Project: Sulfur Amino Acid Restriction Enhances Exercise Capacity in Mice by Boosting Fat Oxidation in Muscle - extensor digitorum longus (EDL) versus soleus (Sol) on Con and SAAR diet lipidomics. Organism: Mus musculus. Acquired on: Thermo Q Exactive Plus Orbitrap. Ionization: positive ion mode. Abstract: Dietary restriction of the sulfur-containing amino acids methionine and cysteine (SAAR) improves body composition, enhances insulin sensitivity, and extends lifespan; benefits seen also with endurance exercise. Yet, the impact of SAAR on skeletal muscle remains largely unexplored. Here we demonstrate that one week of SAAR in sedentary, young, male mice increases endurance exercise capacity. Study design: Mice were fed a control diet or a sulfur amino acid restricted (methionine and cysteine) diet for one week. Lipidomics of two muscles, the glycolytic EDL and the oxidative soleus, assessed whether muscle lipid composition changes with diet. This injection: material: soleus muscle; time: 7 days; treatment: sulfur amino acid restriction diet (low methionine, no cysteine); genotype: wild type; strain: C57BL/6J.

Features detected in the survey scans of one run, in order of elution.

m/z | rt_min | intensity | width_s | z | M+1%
495.293 | 7.59 | 1.1e5 | 9 | - | -
446.326 | 7.59 | 1.1e5 | 6 | - | -
738.390 | 7.59 | 1.0e5 | 9 | - | -
310.234 | 7.59 | 9.4e4 | 9 | - | -
291.195 | 7.61 | 3.6e5 | 17 | - | -
450.255 | 7.61 | 3.5e5 | 14 | 1 | 32
898.609 | 7.61 | 3.2e5 | 10 | 1 | 59
448.240 | 7.61 | 2.2e5 | 13 | - | -
494.289 | 7.61 | 2.0e5 | 11 | - | -
348.238 | 7.61 | 1.8e5 | 7 | - | -
349.135 | 7.61 | 1.8e5 | 14 | - | -
371.117 | 7.61 | 1.6e5 | 13 | - | -
335.258 | 7.61 | 1.6e5 | 48 | - | -
762.557 | 7.61 | 1.5e5 | 10 | - | -
520.395 | 7.61 | 1.5e5 | 7 | - | -
502.235 | 7.61 | 1.2e5 | 10 | - | -
314.341 | 7.61 | 1.1e5 | 7 | - | -
397.294 | 7.61 | 9.2e4 | 10 | - | -
854.583 | 7.63 | 5.2e5 | 11 | 1 | 47
410.362 | 7.63 | 1.4e5 | 16 | - | -
427.269 | 7.63 | 8.2e4 | 11 | - | -
490.279 | 7.63 | 7.0e4 | 7 | - | -
576.410 | 7.66 | 6.9e5 | 11 | 1 | 29
718.531 | 7.66 | 2.1e5 | 10 | - | -
349.180 | 7.66 | 2.0e5 | 14 | - | -
424.378 | 7.66 | 1.6e5 | 17 | - | -
251.237 | 7.66 | 1.1e5 | 19 | - | -
330.336 | 7.66 | 1.0e5 | 7 | - | -
373.305 | 7.66 | 1.0e5 | 9 | - | -
554.441 | 7.66 | 8.7e4 | 68 | - | -
289.180 | 7.66 | 7.0e4 | 9 | - | -
268.263 | 7.68 | 5.8e5 | 10 | 1 | 19
393.308 | 7.68 | 3.4e5 | 10 | - | -
343.154 | 7.68 | 2.9e5 | 9 | - | -
402.227 | 7.68 | 1.3e5 | 10 | - | -
381.110 | 7.68 | 1.3e5 | 6 | - | -
658.473 | 7.68 | 9.7e4 | 6 | - | -
566.317 | 7.68 | 8.3e4 | 19 | - | -
478.301 | 7.68 | 8.2e4 | 10 | - | -
510.379 | 7.68 | 6.9e4 | 9 | - | -
416.243 | 7.71 | 5.2e5 | 9 | 1 | 28
674.504 | 7.71 | 3.0e5 | 10 | 1 | 38
430.258 | 7.71 | 2.7e5 | 9 | - | -
532.384 | 7.73 | 5.5e5 | 10 | 1 | 27
282.279 | 7.73 | 3.2e5 | 11 | - | -
386.326 | 7.73 | 2.5e5 | 16 | - | -
549.416 | 7.73 | 1.6e5 | 10 | 2 | 62
257.190 | 7.73 | 1.3e5 | 34 | - | -
614.447 | 7.73 | 1.2e5 | 9 | - | -
286.274 | 7.73 | 7.5e4 | 7 | - | -
291.231 | 7.75 | 6.4e5 | 13 | 1 | 20
630.478 | 7.75 | 4.0e5 | 10 | 1 | 38
360.216 | 7.75 | 2.2e5 | 9 | - | -
319.263 | 7.75 | 1.5e5 | 34 | - | -
514.410 | 7.75 | 1.4e5 | 73 | - | -
336.253 | 7.75 | 1.1e5 | 10 | - | -
286.310 | 7.75 | 9.0e4 | 7 | - | -
392.314 | 7.75 | 8.5e4 | 20 | - | -
396.331 | 7.78 | 6.5e5 | 11 | 1 | 16
442.352 | 7.78 | 5.1e5 | 11 | 1 | 28
551.240 | 7.78 | 4.1e5 | 13 | 1 | 37
488.358 | 7.78 | 4.0e5 | 13 | 1 | 26
270.315 | 7.78 | 3.4e5 | 10 | - | -
352.248 | 7.78 | 2.6e5 | 13 | - | -
341.208 | 7.78 | 2.5e5 | 33 | - | -
384.347 | 7.78 | 2.4e5 | 11 | - | -
302.269 | 7.78 | 2.3e5 | 17 | - | -
296.258 | 7.78 | 2.2e5 | 19 | - | -
379.305 | 7.78 | 2.0e5 | 11 | - | -
369.203 | 7.78 | 1.7e5 | 10 | - | -
752.481 | 7.78 | 1.5e5 | 9 | - | -
343.190 | 7.78 | 1.2e5 | 9 | - | -
332.316 | 7.78 | 1.2e5 | 20 | - | -
458.383 | 7.78 | 1.2e5 | 54 | - | -
390.227 | 7.78 | 1.1e5 | 13 | - | -
407.315 | 7.78 | 9.9e4 | 16 | - | -
401.287 | 7.78 | 9.1e4 | 7 | - | -
364.284 | 7.78 | 7.9e4 | 11 | - | -
298.245 | 7.78 | 7.1e4 | 9 | - | -
402.357 | 7.80 | 4.1e5 | 10 | - | -
414.300 | 7.80 | 2.0e5 | 9 | - | -
608.394 | 7.80 | 1.7e5 | 10 | - | -
341.352 | 7.80 | 1.7e5 | 9 | - | -
359.159 | 7.80 | 1.7e5 | 9 | - | -
256.300 | 7.80 | 1.7e5 | 9 | - | -
554.347 | 7.80 | 1.3e5 | 9 | - | -
398.362 | 7.80 | 1.3e5 | 13 | - | -
570.421 | 7.80 | 1.2e5 | 17 | - | -
628.363 | 7.80 | 1.2e5 | 9 | - | -
672.525 | 7.80 | 1.1e5 | 7 | - | -
360.253 | 7.80 | 1.0e5 | 7 | - | -
296.222 | 7.80 | 1.0e5 | 7 | - | -
383.315 | 7.80 | 9.8e4 | 40 | - | -
486.415 | 7.80 | 9.2e4 | 83 | - | -
274.224 | 7.80 | 7.5e4 | 10 | - | -
586.452 | 7.82 | 5.2e5 | 10 | 1 | 33
426.393 | 7.82 | 4.8e5 | 10 | - | -
412.378 | 7.82 | 4.7e5 | 10 | 1 | 28
664.429 | 7.82 | 2.1e5 | 10 | - | -
708.455 | 7.82 | 2.1e5 | 10 | - | -
